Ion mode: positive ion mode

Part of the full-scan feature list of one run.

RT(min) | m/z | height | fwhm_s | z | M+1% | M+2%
15.39 | 527.537 | 2.3e1 | 5 | - | - | -
15.39 | 715.193 | 2.0e1 | 10 | - | - | -
15.39 | 642.607 | 1.9e1 | 5 | - | - | -
15.39 | 514.535 | 1.5e1 | 10 | - | - | -
15.39 | 273.172 | 1.4e1 | 6 | - | - | -
15.39 | 124.964 | 1.4e1 | 4 | - | - | -
15.39 | 492.449 | 1.4e1 | 4 | - | - | -
15.39 | 656.606 | 1.4e1 | 2 | - | - | -
15.39 | 101.965 | 1.3e1 | 5 | - | - | -
15.40 | 526.542 | 3.3e1 | 6 | - | - | -
15.40 | 616.589 | 2.7e1 | 3 | - | - | -
15.40 | 565.558 | 2.6e1 | 16 | - | - | -
15.40 | 628.580 | 2.6e1 | 4 | - | - | -
15.40 | 465.257 | 1.6e1 | 5 | - | - | -
15.40 | 302.903 | 1.5e1 | 4 | - | - | -
15.40 | 653.683 | 1.3e1 | 4 | - | - | -
15.41 | 646.642 | 3.5e1 | 12 | - | - | -
15.41 | 453.793 | 2.7e1 | 5 | - | - | -
15.41 | 494.467 | 2.7e1 | 6 | - | - | -
15.41 | 114.017 | 2.7e1 | 14 | - | - | -
15.41 | 589.562 | 2.0e1 | 5 | - | - | -
15.41 | 674.661 | 2.0e1 | 10 | - | - | -
15.41 | 518.474 | 2.0e1 | 9 | - | - | -
15.41 | 499.504 | 1.2e1 | 5 | - | - | -
15.42 | 145.957 | 4.6e1 | 18 | - | - | -
15.42 | 510.509 | 4.5e1 | 17 | - | - | -
15.42 | 551.540 | 2.9e1 | 4 | - | - | -
15.42 | 607.596 | 2.5e1 | 4 | - | - | -
15.42 | 595.595 | 2.3e1 | 4 | - | - | -
15.42 | 678.694 | 1.9e1 | 10 | - | - | -
15.42 | 716.705 | 1.5e1 | 7 | - | - | -
15.42 | 124.969 | 1.2e1 | 5 | - | - | -
15.42 | 718.740 | 8.1e0 | 4 | - | - | -
15.42 | 510.500 | 4.6e1 | 5 | - | - | -
15.42 | 577.556 | 2.9e1 | 6 | - | - | -
15.42 | 553.559 | 2.6e1 | 5 | - | - | -
15.42 | 117.963 | 2.1e1 | 7 | - | - | -
15.42 | 549.530 | 2.1e1 | 6 | - | - | -
15.42 | 544.488 | 1.7e1 | 4 | - | - | -
15.42 | 693.626 | 1.5e1 | 3 | - | - | -
15.43 | 546.500 | 3.0e1 | 8 | - | - | -
15.43 | 581.599 | 2.4e1 | 8 | - | - | -
15.43 | 690.696 | 2.4e1 | 6 | - | - | -
15.43 | 625.651 | 2.3e1 | 3 | - | - | -
15.43 | 544.504 | 2.0e1 | 6 | - | - | -
15.43 | 498.500 | 1.8e1 | 4 | - | - | -
15.43 | 112.089 | 1.1e1 | 7 | - | - | -
15.44 | 563.541 | 3.1e1 | 9 | - | - | -
15.44 | 572.534 | 2.4e1 | 8 | - | - | -
15.44 | 555.566 | 2.3e1 | 4 | - | - | -
15.44 | 103.957 | 1.8e1 | 11 | - | - | -
15.45 | 548.529 | 4.2e1 | 5 | - | - | -
15.45 | 505.251 | 3.6e1 | 5 | - | - | -
15.45 | 520.486 | 2.8e1 | 6 | - | - | -
15.45 | 506.475 | 2.5e1 | 7 | - | - | -
15.45 | 652.680 | 2.1e1 | 7 | - | - | -
15.45 | 511.512 | 2.0e1 | 8 | - | - | -
15.45 | 540.424 | 1.1e1 | 5 | - | - | -
15.46 | 580.597 | 4.6e1 | 4 | - | - | -
15.46 | 648.649 | 3.7e1 | 6 | - | - | -
15.46 | 596.616 | 3.1e1 | 4 | - | - | -
15.46 | 539.545 | 2.3e1 | 8 | - | - | -
15.46 | 715.184 | 1.9e1 | 4 | - | - | -
15.46 | 521.483 | 1.5e1 | 2 | - | - | -
15.46 | 183.970 | 1.3e1 | 8 | - | - | -
15.46 | 137.961 | 1.2e1 | 4 | - | - | -
15.46 | 188.984 | 1.1e1 | 8 | - | - | -
15.46 | 112.971 | 9.1e0 | 3 | - | - | -
15.47 | 662.660 | 3.5e1 | 17 | - | - | -
15.47 | 574.533 | 3.4e1 | 12 | - | - | -
15.47 | 532.483 | 2.7e1 | 5 | - | - | -
15.47 | 575.549 | 2.1e1 | 5 | - | - | -
15.47 | 273.177 | 1.7e1 | 4 | - | - | -
15.47 | 561.517 | 1.5e1 | 5 | - | - | -
15.47 | 427.295 | 3.7e1 | 4 | - | - | -
15.47 | 498.513 | 2.9e1 | 3 | - | - | -
15.47 | 672.654 | 2.6e1 | 9 | - | - | -
15.47 | 541.558 | 2.3e1 | 11 | - | - | -
15.47 | 670.621 | 2.3e1 | 4 | - | - | -
15.47 | 529.255 | 1.9e1 | 6 | - | - | -
15.47 | 492.450 | 1.6e1 | 6 | - | - | -
15.47 | 631.608 | 1.6e1 | 7 | - | - | -
15.47 | 647.649 | 1.4e1 | 5 | - | - | -
15.47 | 113.516 | 1.1e1 | 7 | - | - | -
15.47 | 369.268 | 9.9e0 | 6 | - | - | -
15.48 | 614.576 | 2.4e1 | 7 | 1 | 60 | -
15.48 | 607.610 | 2.3e1 | 5 | - | - | -
15.48 | 470.470 | 1.9e1 | 7 | - | - | -
15.48 | 640.588 | 1.4e1 | 4 | - | - | -
15.48 | 691.689 | 1.1e1 | 4 | - | - | -
15.49 | 579.565 | 2.9e1 | 7 | - | - | -
15.49 | 480.457 | 1.8e1 | 9 | - | - | -
15.49 | 163.990 | 1.6e1 | 8 | - | - | -
15.49 | 468.457 | 1.4e1 | 6 | - | - | -
15.49 | 102.131 | 9.1e0 | 3 | - | - | -
15.50 | 637.661 | 2.7e1 | 5 | - | - | -
15.50 | 146.981 | 2.4e1 | 4 | - | - | -
15.50 | 649.645 | 2.1e1 | 3 | - | - | -
15.50 | 651.677 | 1.9e1 | 6 | - | - | -
15.50 | 677.681 | 1.8e1 | 5 | - | - | -
